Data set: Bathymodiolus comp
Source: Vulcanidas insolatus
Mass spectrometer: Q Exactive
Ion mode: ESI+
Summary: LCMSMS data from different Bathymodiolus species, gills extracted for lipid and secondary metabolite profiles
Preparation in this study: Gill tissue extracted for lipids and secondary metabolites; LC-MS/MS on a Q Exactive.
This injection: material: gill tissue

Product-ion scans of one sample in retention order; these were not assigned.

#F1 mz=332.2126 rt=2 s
98.985 / 986; 100.989 / 56; 176.990 / 83; 259.879 / 74; 260.875 / 222; 261.856 / 41; 269.267 / 40; 270.270 / 102; 286.855 / 90; 303.867 / 97; 304.865 / 293; 332.213 / 999.

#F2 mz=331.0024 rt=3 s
98.985 / 999; 174.992 / 49; 176.989 / 78; 258.877 / 111; 269.267 / 199; 284.856 / 42; 302.867 / 129.

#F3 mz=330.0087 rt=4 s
98.985 / 999; 174.992 / 72; 176.989 / 49; 268.263 / 505; 269.267 / 99.

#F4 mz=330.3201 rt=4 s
98.985 / 999; 174.992 / 51; 176.989 / 84; 258.877 / 80; 268.263 / 365; 269.267 / 217; 302.867 / 101.

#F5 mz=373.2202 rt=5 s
73.048 / 87; 91.058 / 324; 92.057 / 16; 93.055 / 63; 270.977 / 14; 285.011 / 45; 286.010 / 36; 287.007 / 165; 305.018 / 14; 357.068 / 56; 373.220 / 999.

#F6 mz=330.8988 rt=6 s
98.985 / 999; 174.992 / 52; 176.989 / 82; 258.877 / 87; 269.267 / 195; 302.867 / 96.

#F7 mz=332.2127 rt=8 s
98.985 / 938; 100.989 / 46; 176.989 / 78; 242.865 / 40; 259.878 / 62; 260.875 / 298; 261.856 / 44; 270.271 / 84; 286.853 / 72; 303.868 / 85; 304.865 / 345; 332.212 / 999.

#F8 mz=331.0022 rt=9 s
98.985 / 999; 174.992 / 49; 176.989 / 78; 258.877 / 112; 269.267 / 198; 302.867 / 121.

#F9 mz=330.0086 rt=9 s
98.985 / 999; 174.992 / 68; 176.989 / 50; 268.263 / 631; 269.267 / 128; 302.867 / 47.

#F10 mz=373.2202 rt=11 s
73.047 / 55; 91.058 / 269; 92.057 / 14; 93.055 / 41; 253.880 / 15; 285.010 / 26; 286.010 / 27; 287.007 / 147; 305.020 / 12; 357.068 / 34; 373.220 / 999.

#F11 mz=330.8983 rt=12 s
98.985 / 999; 174.992 / 53; 176.989 / 78; 258.877 / 106; 269.267 / 238; 284.857 / 42; 302.867 / 132.

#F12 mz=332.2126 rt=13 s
98.985 / 919; 176.989 / 117; 259.879 / 65; 260.875 / 230; 261.856 / 43; 270.270 / 88; 286.853 / 65; 303.866 / 73; 304.865 / 263; 332.212 / 999.

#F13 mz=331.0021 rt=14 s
98.985 / 999; 174.992 / 46; 176.989 / 75; 258.877 / 97; 269.267 / 200; 302.867 / 125.

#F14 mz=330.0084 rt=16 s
98.985 / 999; 174.992 / 73; 176.989 / 44; 268.263 / 558; 269.267 / 110.

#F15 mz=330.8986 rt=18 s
98.985 / 999; 174.992 / 49; 176.989 / 84; 258.877 / 114; 269.267 / 230; 302.867 / 124.

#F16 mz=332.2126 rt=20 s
98.985 / 999; 100.989 / 42; 176.989 / 81; 242.864 / 43; 259.878 / 56; 260.875 / 217; 270.270 / 79; 286.853 / 71; 303.867 / 93; 304.865 / 266; 332.213 / 953.

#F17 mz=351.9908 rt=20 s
59.050 / 157; 101.060 / 999; 102.063 / 41; 139.015 / 272; 196.974 / 44; 241.917 / 44; 272.982 / 144; 274.980 / 347.

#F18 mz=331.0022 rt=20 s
98.985 / 999; 174.992 / 48; 176.989 / 92; 258.877 / 115; 269.267 / 219; 284.855 / 41; 302.867 / 138.

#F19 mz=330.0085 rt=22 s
98.985 / 999; 174.992 / 66; 176.989 / 51; 268.263 / 663; 269.267 / 131; 302.867 / 55.

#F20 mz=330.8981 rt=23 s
98.985 / 999; 174.992 / 52; 176.989 / 84; 258.877 / 91; 269.267 / 210; 302.867 / 115.

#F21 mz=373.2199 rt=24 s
73.047 / 61; 91.058 / 243; 93.055 / 34; 253.882 / 11; 270.974 / 28; 285.010 / 29; 286.009 / 14; 287.007 / 152; 292.921 / 10; 301.060 / 15; 305.019 / 15; 357.069 / 44; 373.220 / 999.

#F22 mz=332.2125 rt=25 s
98.985 / 999; 100.989 / 49; 176.989 / 107; 259.878 / 78; 260.875 / 235; 261.857 / 56; 270.270 / 109; 286.854 / 71; 303.867 / 95; 304.864 / 284; 332.212 / 934.

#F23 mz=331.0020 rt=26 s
98.985 / 999; 174.992 / 46; 176.989 / 88; 258.877 / 114; 269.267 / 214; 302.867 / 148.

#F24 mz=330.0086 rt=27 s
98.985 / 999; 174.992 / 68; 176.989 / 51; 268.263 / 625; 269.267 / 128; 302.867 / 45.

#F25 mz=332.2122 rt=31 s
98.985 / 999; 176.989 / 83; 259.879 / 84; 260.875 / 239; 269.267 / 42; 270.270 / 115; 286.854 / 74; 303.867 / 105; 304.865 / 259; 332.213 / 913.

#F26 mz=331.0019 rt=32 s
98.985 / 999; 174.992 / 53; 176.989 / 83; 258.877 / 90; 269.267 / 200; 302.867 / 118.

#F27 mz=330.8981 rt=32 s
98.985 / 999; 174.992 / 52; 176.989 / 80; 258.877 / 103; 269.267 / 219; 302.867 / 127.

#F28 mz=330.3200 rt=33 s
98.985 / 999; 174.992 / 55; 176.989 / 69; 258.877 / 102; 268.264 / 375; 269.267 / 261; 302.867 / 123.

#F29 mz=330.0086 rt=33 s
98.985 / 999; 174.992 / 69; 176.989 / 45; 268.263 / 610; 269.267 / 133; 302.867 / 43.

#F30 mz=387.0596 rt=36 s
59.061 / 798; 67.031 / 169; 80.948 / 846; 82.945 / 276; 90.977 / 278; 96.922 / 281; 98.919 / 94; 114.893 / 48; 120.004 / 236; 135.977 / 78; 140.068 / 240; 148.004 / 73; 153.991 / 107; 156.042 / 77; 164.921 / 213; 166.083 / 43; 169.986 / 999; 171.982 / 93; 185.961 / 358; 201.937 / 111; 204.957 / 152; 210.099 / 79; 213.926 / 76; 215.979 / 43; 278.993 / 96; 287.147 / 446; 316.101 / 92; 328.056 / 72; 344.994 / 80.

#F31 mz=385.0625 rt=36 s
59.050 / 81; 59.061 / 291; 80.948 / 289; 82.945 / 140; 96.922 / 113; 112.896 / 76; 120.003 / 157; 134.019 / 42; 140.068 / 154; 153.991 / 59; 169.986 / 999; 180.894 / 48; 185.961 / 140; 201.936 / 67; 260.027 / 53; 267.000 / 53; 309.982 / 89; 316.982 / 95; 342.995 / 43; 344.000 / 43.

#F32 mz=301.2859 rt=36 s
80.948 / 140; 96.922 / 156; 120.003 / 64; 140.068 / 79; 153.991 / 77; 166.084 / 45; 169.986 / 999; 184.980 / 142; 185.961 / 455; 218.984 / 283; 219.985 / 56; 232.015 / 78; 240.232 / 854; 241.235 / 57; 242.938 / 41; 260.010 / 173; 261.011 / 43.

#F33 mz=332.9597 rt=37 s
80.948 / 503; 82.945 / 77; 90.977 / 94; 96.922 / 142; 98.919 / 105; 112.896 / 76; 120.003 / 46; 140.068 / 394; 156.042 / 100; 169.986 / 646; 184.980 / 403; 185.960 / 999; 201.935 / 59; 291.016 / 77.

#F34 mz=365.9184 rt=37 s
59.061 / 40; 80.948 / 231; 82.945 / 82; 96.922 / 198; 98.919 / 101; 112.896 / 308; 114.893 / 202; 120.003 / 330; 134.019 / 210; 140.068 / 484; 156.042 / 379; 158.041 / 43; 160.036 / 70; 161.030 / 96; 166.084 / 231; 169.986 / 999; 170.989 / 69; 171.981 / 106; 180.895 / 50; 182.058 / 209; 185.960 / 191; 187.957 / 144; 201.934 / 107; 249.076 / 312.

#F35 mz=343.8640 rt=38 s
80.948 / 146; 90.977 / 52; 96.922 / 63; 140.068 / 452; 166.084 / 49; 169.986 / 999.

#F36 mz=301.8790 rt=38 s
80.948 / 214; 96.922 / 196; 112.896 / 96; 120.003 / 68; 140.068 / 371; 153.991 / 50; 156.042 / 179; 158.118 / 42; 166.084 / 133; 169.986 / 647; 184.980 / 225; 185.960 / 999; 218.984 / 163; 219.985 / 67; 232.015 / 41; 240.232 / 333; 241.235 / 53; 242.938 / 65; 260.010 / 91; 261.011 / 43.

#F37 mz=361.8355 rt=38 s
80.948 / 105; 96.922 / 124; 98.919 / 109; 112.896 / 60; 120.003 / 200; 140.068 / 521; 156.042 / 476; 166.084 / 65; 169.986 / 303; 184.980 / 75; 185.960 / 999; 187.957 / 109.

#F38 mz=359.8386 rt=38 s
80.948 / 121; 96.922 / 274; 98.919 / 44; 112.896 / 61; 140.068 / 410; 153.991 / 60; 156.042 / 197; 166.084 / 174; 169.986 / 566; 184.980 / 92; 185.960 / 999; 242.939 / 59.

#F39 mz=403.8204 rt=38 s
80.948 / 119; 82.945 / 62; 96.922 / 94; 112.896 / 86; 140.068 / 999; 141.072 / 62; 156.042 / 102; 169.986 / 872.

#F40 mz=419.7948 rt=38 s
80.948 / 135; 82.945 / 42; 96.922 / 240; 98.919 / 139; 112.896 / 110; 114.893 / 40; 120.003 / 186; 140.068 / 750; 141.072 / 42; 156.042 / 744; 157.046 / 42; 166.084 / 128; 169.986 / 656; 185.960 / 999; 187.957 / 93; 242.939 / 58; 300.988 / 41; 302.961 / 50.
